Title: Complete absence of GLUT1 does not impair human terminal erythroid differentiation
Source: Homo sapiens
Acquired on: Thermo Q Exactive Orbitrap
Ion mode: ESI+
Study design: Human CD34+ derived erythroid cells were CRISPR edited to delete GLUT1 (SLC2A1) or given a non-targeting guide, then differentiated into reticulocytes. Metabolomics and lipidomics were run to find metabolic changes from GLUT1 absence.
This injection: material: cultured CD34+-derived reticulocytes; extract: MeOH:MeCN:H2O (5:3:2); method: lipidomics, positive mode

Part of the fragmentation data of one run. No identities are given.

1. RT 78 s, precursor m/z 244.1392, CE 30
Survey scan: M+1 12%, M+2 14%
**up to 10%** 124.0244 / 184.0809 / 161.0300 / 161.0451 / 179.0403 / 143.0546
**10 to 40%** 137.0295 / 101.0087 / 160.0453
**over 40%** 119.0191 / 161.0657 / 142.0349 / 179.0761

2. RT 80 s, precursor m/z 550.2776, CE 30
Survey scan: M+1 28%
**over 40%** 92.1047 / 129.0549 / 423.5019 / 79.9744

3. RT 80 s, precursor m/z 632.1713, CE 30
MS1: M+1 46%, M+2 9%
**over 40%** 632.1700 / 401.7639 / 296.7074 / 93.9148 / 96.9010

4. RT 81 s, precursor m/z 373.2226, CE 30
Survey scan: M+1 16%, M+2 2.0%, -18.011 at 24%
**10 to 40%** 279.1078 / 211.0460 / 59.0613 / 263.1143 / 191.0431 / 292.7999
**over 40%** 331.1745

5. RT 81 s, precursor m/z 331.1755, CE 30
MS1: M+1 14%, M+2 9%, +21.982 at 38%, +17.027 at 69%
**over 40%** 92.1047 / 279.1058 / 78.1007 / 201.7623 / 331.1712 / 73.0029

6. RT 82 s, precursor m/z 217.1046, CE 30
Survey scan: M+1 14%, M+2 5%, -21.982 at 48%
**up to 10%** 194.0104 / 92.1034 / 114.0919
**over 40%** 217.1046

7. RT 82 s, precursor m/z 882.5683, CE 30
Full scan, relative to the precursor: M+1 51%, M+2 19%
**10 to 40%** 259.7580 / 764.3829 / 553.6987 / 205.1434 / 92.0992 / 72.9967
**over 40%** 102.0918 / 92.1043

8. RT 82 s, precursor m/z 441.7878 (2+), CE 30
**10 to 40%** 585.3727 / 123.1161 / 92.1032 / 665.5265 / 229.9641 / 218.1660 / 202.1078 / 91.8866 / 64.0851 / 91.8806 / 73.9774 / 256.9059 / 119.4395 / 97.9813 / 98.5647
**over 40%** 102.0917 / 441.7867 / 216.1226 / 334.7267

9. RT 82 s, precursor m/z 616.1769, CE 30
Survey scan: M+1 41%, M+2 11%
**over 40%** 616.1710 / 435.7790 / 425.2373 / 548.0814 / 451.2007 / 102.1225 / 231.2481

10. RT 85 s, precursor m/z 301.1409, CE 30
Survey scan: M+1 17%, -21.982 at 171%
**over 40%** 301.1375 / 92.1044 / 223.0332 / 135.8392 / 123.8713 / 80.0108

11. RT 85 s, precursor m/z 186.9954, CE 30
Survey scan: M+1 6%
**10 to 40%** 92.1023 / 103.0887 / 79.8819 / 135.9863 / 129.9602 / 141.9972 / 90.9855 / 101.8568 / 55.9962 / 51.0732
**over 40%** 104.9926

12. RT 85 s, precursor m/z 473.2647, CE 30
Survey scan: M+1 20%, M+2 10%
**10 to 40%** 375.9898 / 165.4034 / 107.1043 / 121.2607 / 71.7170 / 92.2631 / 60.2039 / 85.4075 / 68.6949
**over 40%** 59.0612

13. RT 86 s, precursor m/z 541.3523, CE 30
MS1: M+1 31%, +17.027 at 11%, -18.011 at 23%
**10 to 40%** 373.1974 / 263.1627 / 521.4875 / 162.8678 / 496.1089 / 211.1341 / 203.1073 / 529.1976 / 277.1804 / 518.5475 / 172.9355 / 97.9585 / 56.0863 / 74.0533
**over 40%** 233.1532 / 92.1031 / 161.0958

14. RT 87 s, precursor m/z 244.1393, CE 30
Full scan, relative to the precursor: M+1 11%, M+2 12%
**up to 10%** 184.0818 / 124.0243
**10 to 40%** 137.0294 / 101.0088 / 160.0454
**over 40%** 119.0191 / 161.0658 / 142.0349 / 179.0762

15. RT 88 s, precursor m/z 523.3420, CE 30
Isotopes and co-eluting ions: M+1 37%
**over 40%** 241.6299 / 384.6499 / 95.5371 / 237.5541 / 57.3323 / 74.8730 / 50.5528 / 54.6102

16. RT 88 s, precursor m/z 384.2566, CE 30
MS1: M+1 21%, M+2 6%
**10 to 40%** 209.3822 / 165.8881 / 72.5163 / 101.4894 / 74.4207 / 57.1124 / 61.3323 / 52.6730
**over 40%** 92.1039

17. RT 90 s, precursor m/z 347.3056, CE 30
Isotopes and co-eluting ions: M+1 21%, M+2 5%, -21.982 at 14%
**up to 10%** 209.8523 / 77.0214 / 55.0577 / 148.9055
**10 to 40%** 92.1028
**over 40%** 347.3051

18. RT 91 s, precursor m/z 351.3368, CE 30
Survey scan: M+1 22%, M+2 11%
**up to 10%** 291.5657 / 137.4001 / 186.3916 / 82.1700
**over 40%** 351.3367

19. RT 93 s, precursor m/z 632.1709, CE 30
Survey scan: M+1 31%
**over 40%** 632.1725 / 92.1047 / 263.1415 / 482.4792 / 113.9580 / 187.9850 / 102.1036 / 307.7061

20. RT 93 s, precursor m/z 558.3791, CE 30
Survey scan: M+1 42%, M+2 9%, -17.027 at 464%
**over 40%** 315.8515 / 222.2321 / 102.8507 / 329.0925 / 104.1083 / 62.0340

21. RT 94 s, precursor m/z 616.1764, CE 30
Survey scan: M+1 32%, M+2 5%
**10 to 40%** 143.1646
**over 40%** 92.1044 / 616.1768 / 546.4501 / 233.7457 / 173.8702

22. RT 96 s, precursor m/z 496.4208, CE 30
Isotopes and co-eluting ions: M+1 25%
**10 to 40%** 160.0609 / 318.7928 / 143.0381 / 86.9602 / 61.9071
**over 40%** 184.0733 / 89.0601

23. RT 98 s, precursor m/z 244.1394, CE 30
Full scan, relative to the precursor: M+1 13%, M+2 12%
**up to 10%** 92.1031 / 184.0817 / 143.0557 / 203.1125 / 161.0285
**10 to 40%** 137.0294 / 101.0087 / 160.0454 / 124.0247
**over 40%** 161.0658 / 119.0191 / 142.0349 / 179.0763

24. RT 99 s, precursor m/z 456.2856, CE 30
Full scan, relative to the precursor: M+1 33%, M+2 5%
**up to 10%** 92.1022 / 213.8869 / 149.0230 / 413.8509 / 51.9804
**over 40%** 59.0613

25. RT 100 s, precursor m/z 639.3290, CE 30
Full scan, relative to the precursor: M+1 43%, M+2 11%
**10 to 40%** 145.9353 / 497.0434 / 99.0463 / 370.2822
**over 40%** 92.1041 / 639.3231

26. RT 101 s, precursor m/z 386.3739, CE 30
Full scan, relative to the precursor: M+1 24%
**10 to 40%** 92.1024 / 122.0268 / 336.3470 / 221.2399 / 127.8641
**over 40%** 328.3206

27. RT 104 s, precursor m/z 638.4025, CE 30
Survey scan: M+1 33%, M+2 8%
**up to 10%** 86.0968 / 178.0548 / 288.8545 / 88.1003
**over 40%** 184.0733

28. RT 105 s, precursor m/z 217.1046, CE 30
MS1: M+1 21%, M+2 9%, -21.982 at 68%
**up to 10%** 204.8439 / 155.0691 / 64.0074
**10 to 40%** 92.1036
**over 40%** 217.1047

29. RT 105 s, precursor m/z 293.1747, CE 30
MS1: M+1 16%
**10 to 40%** 92.1011 / 248.9972 / 181.0491 / 52.0108
**over 40%** 293.1736

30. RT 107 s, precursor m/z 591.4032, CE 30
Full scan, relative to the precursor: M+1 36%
**up to 10%** 500.5256 / 68.1886 / 73.7114 / 53.1981 / 131.2723 / 102.5506
**over 40%** 59.0613

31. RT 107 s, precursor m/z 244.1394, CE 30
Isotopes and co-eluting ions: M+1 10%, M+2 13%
**up to 10%** 124.0242 / 184.0821 / 161.0448 / 92.1046 / 143.0547
**10 to 40%** 101.0088 / 137.0294 / 160.0456
**over 40%** 161.0658 / 119.0191 / 142.0348 / 179.0761

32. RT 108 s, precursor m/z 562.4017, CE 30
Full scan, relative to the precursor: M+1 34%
**10 to 40%** 54.0146
**over 40%** 88.1126 / 92.1039 / 103.0180 / 297.0074 / 288.3552 / 101.8609 / 70.9189

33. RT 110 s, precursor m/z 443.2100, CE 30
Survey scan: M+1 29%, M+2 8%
**up to 10%** 239.0217 / 202.9485 / 403.4443 / 177.0401 / 130.0572 / 57.9909
**10 to 40%** 67.0551 / 341.0899 / 307.0840 / 226.9849 / 289.0223 / 271.0120 / 295.0467 / 92.1011 / 357.0855 / 263.0056 / 59.0612 / 244.9957 / 92.1070 / 242.9807 / 339.0741 / 443.2115
**over 40%** 323.0794 / 255.0170 / 273.0274

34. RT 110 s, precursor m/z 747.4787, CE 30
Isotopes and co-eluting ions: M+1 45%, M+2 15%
**10 to 40%** 202.2350 / 170.0972 / 147.1344 / 94.1263 / 57.8972
**over 40%** 59.0612

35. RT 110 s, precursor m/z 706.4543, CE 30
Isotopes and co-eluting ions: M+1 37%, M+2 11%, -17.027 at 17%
**10 to 40%** 293.1717 / 253.9236 / 643.7654 / 579.8375 / 111.8980 / 337.2415 / 145.1408 / 63.9031
**over 40%** 184.0726 / 237.1108

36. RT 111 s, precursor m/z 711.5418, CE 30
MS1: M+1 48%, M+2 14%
**up to 10%** 80.0328
**10 to 40%** 259.1689 / 377.3182 / 635.4752 / 439.9814 / 546.6719 / 91.0432
**over 40%** 59.0613

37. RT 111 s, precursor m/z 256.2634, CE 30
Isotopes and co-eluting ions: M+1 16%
**10 to 40%** 92.1041 / 130.9832 / 165.9769 / 148.8832 / 170.0260 / 161.1529
**over 40%** 256.2626

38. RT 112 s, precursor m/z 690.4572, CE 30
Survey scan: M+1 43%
**up to 10%** 259.1434 / 599.3622 / 543.2911 / 203.1058 / 533.5442 / 85.0288 / 111.8547 / 62.9735
**10 to 40%** 221.1176 / 92.1014
**over 40%** 259.1690

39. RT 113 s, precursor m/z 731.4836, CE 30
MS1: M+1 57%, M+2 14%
**10 to 40%** 65.0249
**over 40%** 59.0611 / 92.1055 / 182.8616

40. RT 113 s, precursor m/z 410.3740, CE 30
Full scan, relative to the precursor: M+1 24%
**10 to 40%** 92.1032 / 126.8963 / 93.1149 / 59.0639 / 153.8556
**over 40%** 59.0613
